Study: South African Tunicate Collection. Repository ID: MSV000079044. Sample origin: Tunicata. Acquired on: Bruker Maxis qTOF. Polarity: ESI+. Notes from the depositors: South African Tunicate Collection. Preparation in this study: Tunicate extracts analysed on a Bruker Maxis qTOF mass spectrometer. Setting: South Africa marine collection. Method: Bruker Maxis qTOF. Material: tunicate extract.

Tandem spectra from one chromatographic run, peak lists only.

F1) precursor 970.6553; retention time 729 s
m/z|RA (%)
305.099|5.1
318.142|3.3
336.166|4.7
351.103|6.1
354.168|9.5
363.147|3.7
372.181|7.4
400.177|9.9
400.242|3.7
401.187|5.6
405.249|3.3
418.190|20.9
419.194|5.4
474.247|10.3
475.250|5.1
738.481|3.6
851.613|4.3
855.584|3.4
858.541|4.9
859.548|3.4
910.639|18.7
911.649|6.8
914.668|4.1
955.891|3.6
967.687|4.8
968.557|3.7
968.697|5.4
970.661|100.0

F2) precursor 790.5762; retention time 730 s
m/z|RA (%)
109.101|5.5
184.075|11.6
261.151|5.5
272.167|9.3
287.095|8.8
323.112|7.7
352.130|6.0
377.217|6.0
397.182|6.4
435.315|4.9
436.261|10.0
465.253|7.5
548.388|11.2
567.332|5.5
577.376|6.3
617.406|5.8
635.413|5.0
678.459|27.7
679.465|11.7
729.534|7.0
732.522|5.7
786.561|20.3
786.780|4.6
787.059|13.8
787.553|5.2
788.060|7.8
788.590|7.9
790.579|100.0

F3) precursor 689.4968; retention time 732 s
m/z|RA (%)
411.272|9.5
427.094|8.5
465.241|8.8
577.371|27.9
578.375|6.3
685.546|5.3
685.594|8.0
686.432|7.4
687.073|7.9
687.339|5.0
687.515|16.3
687.602|10.8
689.499|100.0

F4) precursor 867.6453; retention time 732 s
m/z|RA (%)
259.105|25.3
277.108|19.0
288.162|27.2
298.141|19.5
305.102|23.1
316.152|20.9
323.115|36.5
324.118|26.9
332.156|18.1
334.165|17.3
360.144|58.8
362.159|63.7
509.315|18.4
519.373|22.3
520.363|21.7
681.460|27.5
699.476|19.8
700.479|31.9
713.439|17.0
756.537|18.1
757.543|18.7
758.477|38.7
760.496|28.3
810.582|33.8
812.598|53.9
864.593|21.7
865.642|77.2
867.641|100.0

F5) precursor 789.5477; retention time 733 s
m/z|RA (%)
184.074|4.9
235.098|8.3
251.092|3.3
279.085|6.8
280.094|6.2
348.178|3.9
505.283|3.0
518.368|3.2
548.394|12.4
549.398|5.1
562.337|7.6
565.297|4.2
566.323|3.8
617.394|6.5
618.410|4.3
619.408|3.6
674.464|6.0
675.463|5.1
677.422|22.6
678.446|19.9
679.448|5.2
729.527|10.8
731.541|3.4
785.561|8.5
786.055|6.4
786.581|25.9
787.589|20.0
789.549|100.0

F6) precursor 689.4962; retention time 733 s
m/z|RA (%)
122.100|3.4
184.075|6.6
189.089|3.6
215.171|3.3
353.134|4.3
354.125|2.4
465.249|9.2
466.244|5.4
466.292|2.4
467.250|2.2
575.424|5.3
577.373|25.6
578.369|9.2
579.380|5.0
580.367|2.2
585.485|2.2
685.433|6.0
686.430|3.6
686.504|3.1
686.575|4.0
686.998|6.8
687.515|12.0
689.499|100.0

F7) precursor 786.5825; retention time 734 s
m/z|RA (%)
235.095|20.3
278.214|9.3
279.087|22.6
297.097|9.1
305.207|7.7
333.196|8.3
353.170|9.4
453.179|7.7
465.286|17.1
505.277|19.1
548.387|9.8
562.339|7.4
565.306|10.1
595.413|10.3
617.403|13.5
618.408|11.5
672.442|18.1
674.457|20.6
675.465|10.6
677.427|45.5
678.441|18.1
679.444|11.8
730.520|9.4
733.485|10.0
783.576|7.8
784.571|32.5
784.842|7.4
786.580|100.0

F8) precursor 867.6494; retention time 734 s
m/z|RA (%)
287.086|25.6
298.145|30.6
300.161|32.6
305.100|27.5
316.153|44.6
318.170|34.1
323.108|81.4
334.169|26.4
344.146|30.6
362.163|53.5
379.161|31.4
486.355|36.0
519.364|25.2
678.489|29.1
700.477|41.9
756.537|26.4
758.491|32.2
760.502|46.5
761.491|27.1
810.585|98.0
811.585|27.5
812.598|59.7
863.558|32.2
863.601|41.1
864.584|28.7
865.099|29.5
865.639|100.0
867.644|99.2

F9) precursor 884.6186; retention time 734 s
m/z|RA (%)
302.173|6.2
328.159|8.1
330.156|7.8
331.120|8.3
333.099|5.2
351.116|6.7
356.149|6.2
374.164|7.7
425.243|12.7
463.853|8.9
509.254|6.3
712.462|6.3
772.500|10.0
773.526|5.8
824.604|10.6
825.594|9.9
879.937|8.4
881.539|5.5
881.658|9.6
882.619|8.5
884.620|100.0

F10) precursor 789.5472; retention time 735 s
m/z|RA (%)
207.104|2.6
219.139|2.5
235.098|7.5
279.087|14.2
280.091|2.6
281.098|3.2
302.172|2.7
465.257|3.1
505.277|4.9
506.277|2.1
518.363|2.1
548.393|2.8
549.398|2.3
562.336|3.1
565.299|4.3
617.400|3.4
674.464|7.9
675.465|2.5
676.466|2.1
677.425|15.1
678.432|10.8
729.528|6.3
730.527|3.1
786.047|2.8
786.585|28.4
786.710|2.1
787.587|19.4
789.550|100.0

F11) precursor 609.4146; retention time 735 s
m/z|RA (%)
133.103|2.4
145.024|2.5
149.134|2.3
294.235|3.2
369.208|1.6
398.336|2.6
441.217|2.0
606.418|2.4
607.413|2.3
607.486|2.3
609.415|100.0

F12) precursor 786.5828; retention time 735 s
m/z|RA (%)
172.135|4.5
207.103|5.5
219.139|5.3
233.093|6.8
235.096|19.5
236.110|6.3
279.088|24.7
280.087|7.5
301.719|4.4
362.252|5.1
436.164|5.0
506.290|6.2
518.355|4.9
521.316|4.5
565.299|20.0
566.306|9.9
595.425|8.4
617.401|10.7
618.421|6.1
672.444|6.3
674.459|25.6
675.458|5.7
677.425|52.5
678.433|19.1
679.425|6.5
729.528|14.5
784.572|20.3
786.587|100.0

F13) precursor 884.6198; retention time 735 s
m/z|RA (%)
122.096|3.9
234.111|3.7
261.177|5.2
284.167|10.8
300.151|6.2
302.175|7.4
307.111|5.8
328.151|4.6
329.159|3.8
333.100|7.0
346.155|4.3
356.146|5.2
374.160|10.6
375.158|4.8
392.171|10.9
407.235|3.8
453.194|5.5
600.337|5.7
604.445|6.8
712.497|6.3
768.548|4.9
772.496|4.7
824.596|11.2
825.619|4.5
881.599|4.4
881.668|6.1
882.656|8.2
884.623|100.0

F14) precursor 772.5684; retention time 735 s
m/z|RA (%)
151.076|12.4
165.092|5.4
184.072|5.5
207.136|8.1
219.069|6.7
222.157|9.3
228.092|7.0
235.110|7.1
249.080|7.5
267.089|6.8
281.110|5.7
293.181|9.2
322.208|15.9
323.218|7.1
335.223|8.0
391.283|60.6
392.287|8.9
459.340|5.8
480.329|12.5
491.256|5.9
519.366|25.3
660.454|7.7
663.400|7.0
664.408|5.9
665.428|6.7
692.564|8.1
769.664|5.8
772.570|100.0

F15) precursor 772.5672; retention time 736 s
m/z|RA (%)
166.097|8.7
173.137|10.7
184.074|14.4
194.126|9.5
207.138|11.6
238.074|9.7
256.077|7.8
257.061|7.6
265.143|8.2
266.077|9.9
266.151|10.2
267.163|11.9
279.097|9.0
279.164|16.1
293.174|7.8
321.208|8.0
327.231|8.2
335.221|40.3
391.283|63.6
392.287|25.2
407.258|8.5
424.267|10.6
519.366|17.0
575.432|10.1
715.511|9.7
768.601|9.1
770.566|10.2
772.575|100.0

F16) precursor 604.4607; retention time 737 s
m/z|RA (%)
149.040|75.0
329.218|50.0
341.221|89.5
349.195|84.2
366.317|80.3
375.201|75.0
392.294|55.3
401.228|52.6
441.237|68.4
588.442|82.9
601.467|90.8
601.496|100.0
602.470|93.4
602.534|75.0
602.608|73.7

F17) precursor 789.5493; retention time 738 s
m/z|RA (%)
189.092|1.5
207.103|5.9
217.087|1.4
233.082|1.7
235.098|4.1
251.095|2.6
261.078|2.6
279.089|22.4
280.092|2.3
297.099|5.9
298.100|1.2
353.161|1.2
505.278|3.6
506.281|1.2
565.297|1.8
617.406|8.7
618.408|3.3
674.461|1.8
675.466|1.4
677.425|8.4
678.429|3.6
679.433|1.2
729.530|12.9
730.534|5.7
731.534|2.2
786.589|6.9
787.590|5.1
789.553|100.0

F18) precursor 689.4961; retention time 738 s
m/z|RA (%)
121.099|2.2
169.054|1.9
253.114|2.1
353.125|2.9
409.180|2.7
427.275|2.1
447.229|2.9
449.253|1.8
464.446|2.4
465.247|12.9
466.247|1.7
467.259|5.6
468.263|1.6
505.315|3.2
534.579|2.6
577.373|22.9
578.377|9.8
579.388|20.7
580.383|9.1
629.470|1.8
636.460|2.4
686.437|1.6
686.494|3.5
686.998|2.1
687.530|2.1
689.500|100.0

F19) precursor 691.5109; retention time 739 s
m/z|RA (%)
133.114|1.5
168.075|1.5
184.075|2.9
184.163|1.5
255.124|1.8
353.131|1.2
393.199|1.9
403.249|1.5
409.183|1.1
421.255|1.2
447.237|2.0
449.255|1.7
465.246|4.9
467.258|8.7
468.269|3.3
469.274|1.2
523.325|1.6
577.364|7.5
578.375|2.6
579.381|25.4
580.392|6.4
581.391|2.0
687.965|1.1
688.535|1.1
689.492|31.2
691.510|100.0

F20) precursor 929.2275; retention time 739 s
m/z|RA (%)
223.069|15.7
281.057|12.3
297.081|11.0
299.065|19.8
300.063|17.0
301.060|15.4
343.012|10.2
355.069|35.7
356.072|22.5
357.064|16.9
359.028|13.6
361.028|10.8
371.100|42.2
372.103|19.2
373.100|11.9
374.093|12.3
429.086|15.7
430.085|18.1
447.117|16.5
519.140|15.9
642.287|13.8
789.527|10.1
925.273|16.2
925.651|11.6
926.271|14.7
926.571|14.6
927.257|16.5
929.222|100.0

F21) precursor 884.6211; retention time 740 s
m/z|RA (%)
122.095|2.7
123.088|2.4
207.039|1.7
239.092|1.8
284.165|2.0
302.175|5.5
310.147|2.3
312.163|1.5
318.177|2.5
328.155|6.1
330.166|2.1
346.165|4.0
347.162|1.8
356.149|1.8
357.143|1.8
364.201|1.6
374.159|22.5
375.166|5.5
392.170|6.2
393.180|2.2
600.352|2.9
712.469|5.1
713.477|2.8
772.495|3.9
824.596|11.3
825.601|4.2
826.599|5.2
884.620|100.0

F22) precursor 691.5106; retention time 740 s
m/z|RA (%)
151.100|1.6
169.096|1.3
171.137|1.5
189.099|1.6
353.119|1.1
410.203|1.5
411.202|1.2
436.428|1.6
449.244|1.1
465.244|5.9
466.248|4.2
467.258|4.8
468.270|2.8
469.258|1.8
505.316|1.2
577.369|6.6
578.374|3.6
578.430|1.2
579.385|18.4
580.392|8.0
581.400|2.0
633.443|1.3
635.446|1.6
688.486|1.5
689.295|1.6
689.495|36.2
691.509|100.0

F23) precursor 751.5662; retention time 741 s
m/z|RA (%)
162.028|4.8
168.073|4.7
250.148|3.2
385.217|4.3
469.306|6.1
515.370|5.3
645.462|6.3
709.377|14.4
710.379|7.3
711.380|21.4
713.391|4.3
748.531|8.9
749.543|10.7
751.565|100.0

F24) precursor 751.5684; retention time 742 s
m/z|RA (%)
168.075|4.4
388.242|3.0
431.250|2.7
432.239|2.8
469.315|9.6
624.532|2.5
645.449|3.0
692.532|2.6
693.429|2.0
709.377|6.1
709.510|1.7
710.374|6.7
711.382|6.5
712.376|4.1
749.007|2.1
749.535|1.8
749.616|2.8
751.568|100.0

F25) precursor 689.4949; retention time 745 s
m/z|RA (%)
184.074|1.9
241.067|2.6
279.048|2.0
335.118|2.0
336.119|2.2
353.118|5.1
354.118|3.0
399.423|1.8
403.249|4.6
421.252|2.1
427.278|1.9
447.231|2.7
459.045|2.4
465.245|17.2
466.245|6.6
467.253|8.3
503.299|1.8
521.308|1.9
522.321|1.8
577.372|29.8
578.371|14.3
579.383|15.7
580.385|5.7
581.407|2.3
634.431|2.0
686.419|2.6
687.523|2.2
689.492|100.0

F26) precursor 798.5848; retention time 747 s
m/z|RA (%)
143.138|3.2
184.077|2.7
205.088|3.6
221.079|2.9
249.081|3.6
249.116|3.2
279.112|2.5
293.101|2.2
317.218|4.7
381.227|2.8
417.232|6.2
444.181|2.7
518.272|2.4
557.321|2.3
574.340|3.3
576.342|6.1
612.385|3.2
661.479|3.5
667.484|2.1
686.457|21.3
687.464|11.9
688.466|4.2
742.519|2.9
795.592|8.5
796.591|6.6
798.583|100.0

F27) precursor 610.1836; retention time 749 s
m/z|RA (%)
147.064|16.3
149.045|16.6
167.055|15.6
221.084|29.8
225.045|7.5
239.096|26.8
240.092|8.1
266.998|25.2
268.001|13.0
268.979|7.6
269.003|12.1
281.049|30.7
283.032|9.9
285.012|54.2
286.014|12.3
299.061|43.4
300.063|7.7
301.063|16.9
344.978|8.3
355.070|100.0
356.068|40.9
357.069|20.1
359.027|11.8
374.085|8.8
400.982|20.9
416.037|8.3
418.994|19.5
610.183|78.9

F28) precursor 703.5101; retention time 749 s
m/z|RA (%)
259.175|8.8
261.178|6.5
279.194|19.2
297.099|11.5
304.159|5.3
350.143|6.6
479.252|5.9
480.260|10.2
519.353|7.0
535.325|5.7
586.965|8.1
591.384|55.3
593.402|6.3
644.485|11.5
645.500|9.3
700.553|13.9
701.386|6.7
701.646|7.4
703.510|100.0

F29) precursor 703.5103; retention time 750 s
m/z|RA (%)
367.141|1.2
405.197|1.7
461.251|2.8
462.251|1.5
479.259|14.4
480.265|2.8
591.385|35.6
592.388|14.2
593.390|2.9
645.504|1.6
703.511|100.0

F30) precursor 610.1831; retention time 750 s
m/z|RA (%)
149.044|28.8
221.085|36.4
239.097|28.7
240.099|10.7
241.087|7.3
267.002|35.2
268.003|9.6
281.050|24.6
282.053|8.1
285.011|40.7
286.005|10.5
287.004|15.2
299.064|43.7
301.058|6.9
344.972|11.8
346.975|7.6
355.071|100.0
356.070|36.0
357.068|25.2
358.067|10.3
371.099|19.3
400.987|13.5
415.036|7.1
418.994|10.7
489.053|7.2
577.123|8.1
578.126|9.9
610.184|97.5

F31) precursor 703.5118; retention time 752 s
m/z|RA (%)
367.136|0.8
423.201|0.7
461.253|2.2
479.264|10.5
480.267|2.9
481.269|0.7
536.331|1.1
591.388|23.9
592.392|8.6
593.391|1.8
647.458|1.1
703.514|100.0

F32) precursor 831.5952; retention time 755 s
m/z|RA (%)
150.128|5.1
547.372|7.6
589.336|6.0
607.348|11.8
608.341|11.1
701.455|6.6
703.490|12.0
719.471|27.7
720.477|8.9
829.594|9.4
831.600|100.0

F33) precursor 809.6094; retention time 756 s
m/z|RA (%)
130.158|18.6
181.043|9.7
307.086|11.0
567.349|4.1
591.380|4.3
703.510|45.4
704.519|12.3
705.521|5.0
706.520|5.6
807.545|4.7
807.599|4.1
809.609|100.0

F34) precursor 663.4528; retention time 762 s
m/z|RA (%)
307.109|5.8
327.084|12.3
363.173|6.3
364.178|3.1
377.674|3.6
383.145|18.8
384.145|4.1
439.208|69.9
440.210|22.6
495.274|100.0
496.272|36.9
497.281|10.5
498.279|3.6
551.336|24.6
552.334|15.6
553.339|4.9
607.400|32.0
607.471|4.3
608.400|19.6
660.471|3.7
663.462|82.6

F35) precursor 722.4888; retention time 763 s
m/z|RA (%)
383.144|5.2
439.211|35.5
440.215|9.8
495.273|77.7
496.275|18.0
497.267|4.8
551.334|39.6
552.340|24.4
552.417|4.2
553.333|3.6
607.401|20.4
608.397|6.2
608.492|4.4
626.202|3.3
663.463|100.0
664.465|56.4
665.465|9.9
666.481|3.3
685.446|61.6
685.554|4.1
686.446|17.2
687.460|3.6
703.447|3.3

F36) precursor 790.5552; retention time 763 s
m/z|RA (%)
122.100|5.0
123.101|8.1
124.088|26.2
125.096|4.9
128.110|100.0
128.143|4.1
129.112|19.4
130.161|41.8
134.102|5.5
439.205|9.7
495.277|8.2
496.278|8.9
552.337|7.9
553.324|3.7
663.466|21.5
664.469|10.3
666.477|6.7
787.537|4.5
790.559|9.6

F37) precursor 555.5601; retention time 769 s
m/z|RA (%)
147.120|5.1
305.298|8.2
316.284|6.2
318.298|7.0
332.330|5.2
333.326|4.4
358.326|3.9
471.470|3.6
552.572|3.3
553.286|6.2
553.361|6.1
553.548|3.4
555.560|100.0

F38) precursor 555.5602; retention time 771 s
m/z|RA (%)
135.093|2.8
193.162|3.7
304.283|2.7
306.299|3.2
316.295|2.6
317.297|3.3
318.301|3.8
330.307|2.4
333.331|3.9
359.344|4.8
443.438|2.4
552.529|2.6
553.572|2.9
555.561|100.0

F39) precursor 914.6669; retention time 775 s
m/z|RA (%)
170.911|25.2
248.107|26.1
287.086|40.7
289.103|17.7
311.117|23.4
334.090|20.3
351.109|31.4
593.354|45.6
689.433|17.3
805.514|20.8
857.617|27.9
911.579|18.6
911.653|28.8
912.670|50.9
914.667|100.0

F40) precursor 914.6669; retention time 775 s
m/z|RA (%)
163.070|6.3
279.081|10.4
287.089|6.4
305.100|13.5
309.097|6.6
333.103|14.6
347.228|10.9
351.105|18.3
352.108|9.0
384.173|8.8
679.945|9.3
803.537|6.6
805.503|13.5
806.499|6.3
857.601|27.2
858.623|11.4
861.577|7.1
909.177|10.4
911.666|10.1
911.785|10.6
912.667|29.7
912.817|7.2
914.668|100.0

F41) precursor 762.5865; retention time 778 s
m/z|RA (%)
157.099|10.7
189.130|5.7
217.120|6.8
234.147|6.7
291.216|5.8
326.153|6.5
336.215|10.1
337.214|7.1
362.193|5.6
382.218|15.6
392.277|5.8
408.205|6.1
438.302|9.5
449.347|9.9
492.333|6.2
494.342|16.2
537.287|7.7
538.338|5.2
605.462|10.2
606.472|34.9
607.482|8.7
650.468|11.7
759.574|8.6
760.600|6.4
762.587|100.0

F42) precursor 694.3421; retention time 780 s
m/z|RA (%)
515.182|3.1
637.287|8.1
638.287|7.5
639.288|5.7
653.316|100.0
654.319|35.2
655.143|3.5
655.317|32.3
656.317|21.5
657.324|6.9
691.924|3.6

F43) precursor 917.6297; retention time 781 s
m/z|RA (%)
249.106|3.7
259.092|3.1
261.112|2.2
289.104|2.7
305.104|2.3
315.096|2.3
323.117|3.1
324.116|3.0
333.097|7.7
334.091|2.9
335.100|2.4
351.107|13.6
352.110|4.3
361.163|2.7
407.171|3.8
745.480|5.9
801.545|3.1
801.594|2.7
803.541|3.2
805.500|5.1
806.497|2.3
857.606|5.1
858.615|7.7
859.602|2.4
913.675|3.4
914.665|9.8
915.666|10.5
917.631|100.0

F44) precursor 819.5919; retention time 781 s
m/z|RA (%)
242.111|7.3
334.127|12.7
335.219|6.0
477.318|5.6
482.282|6.6
548.403|5.9
551.408|6.7
576.384|5.7
593.317|9.7
594.400|10.0
647.571|6.4
660.527|5.4
661.519|9.6
662.515|6.6
705.446|5.7
706.527|11.7
707.470|14.8
708.464|10.7
709.473|8.8
816.512|6.0
816.566|9.1
817.480|13.8
817.577|37.1
819.593|100.0

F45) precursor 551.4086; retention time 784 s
m/z|RA (%)
316.290|28.5
331.311|44.8
333.332|31.0
373.350|14.2
374.366|14.2
443.432|14.2
479.679|22.1
548.348|16.7
551.412|100.0

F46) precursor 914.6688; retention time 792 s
m/z|RA (%)
265.128|41.4
269.082|40.2
305.105|98.3
306.109|25.3
323.116|29.3
324.113|21.8
333.099|43.7
351.105|98.8
352.110|41.4
389.152|22.4
407.181|35.6
448.197|38.5
745.491|28.1
746.502|33.9
779.583|24.1
800.528|21.8
857.611|48.9
858.624|45.4
911.663|100.0
912.663|54.6
914.674|47.7

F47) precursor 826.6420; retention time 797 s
m/z|RA (%)
205.050|27.0
219.067|18.0
267.089|19.8
569.362|32.0
607.348|39.2
624.414|31.5
663.407|25.2
719.475|100.0
719.574|17.6
720.464|17.6
775.542|28.4
809.647|26.6
824.641|23.4
826.651|35.6

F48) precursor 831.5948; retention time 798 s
m/z|RA (%)
184.080|1.9
193.084|1.9
285.093|1.6
414.224|1.4
415.236|1.6
477.206|1.5
495.222|1.8
497.245|1.5
533.260|2.4
607.337|3.5
608.352|1.8
609.358|1.5
661.454|1.3
663.391|1.8
689.480|1.9
719.467|18.8
720.466|7.3
721.465|2.5
722.473|2.1
772.584|1.9
828.624|2.4
829.098|1.4
829.584|3.4
831.595|100.0

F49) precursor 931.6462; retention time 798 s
m/z|RA (%)
107.077|7.5
122.095|4.7
231.100|5.4
259.092|12.9
305.097|16.8
305.142|4.8
306.107|6.4
316.147|4.2
323.111|18.9
324.118|7.3
325.122|6.5
341.160|6.1
349.232|5.7
361.141|6.3
362.167|4.6
501.313|5.4
561.337|6.3
647.386|4.4
759.502|12.0
819.518|5.8
868.652|6.4
871.622|16.2
872.614|10.6
927.671|13.4
928.678|43.6
929.682|40.0
931.644|100.0

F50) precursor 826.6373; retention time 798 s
m/z|RA (%)
307.085|40.6
391.283|39.4
719.463|100.0
720.471|30.9
775.534|28.0
823.612|25.7

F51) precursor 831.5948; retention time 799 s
m/z|RA (%)
137.134|1.8
184.066|1.6
193.084|1.5
219.063|1.4
221.076|2.7
267.084|8.2
285.097|6.7
359.249|1.9
477.209|2.1
495.215|1.5
549.334|1.6
589.337|1.8
591.340|2.2
607.341|2.0
608.334|3.3
610.363|2.6
659.465|1.8
719.464|14.9
720.471|12.2
721.478|5.5
722.484|1.8
773.585|3.9
774.572|1.7
775.542|1.5
828.589|1.7
828.691|2.1
829.619|1.8
831.591|100.0
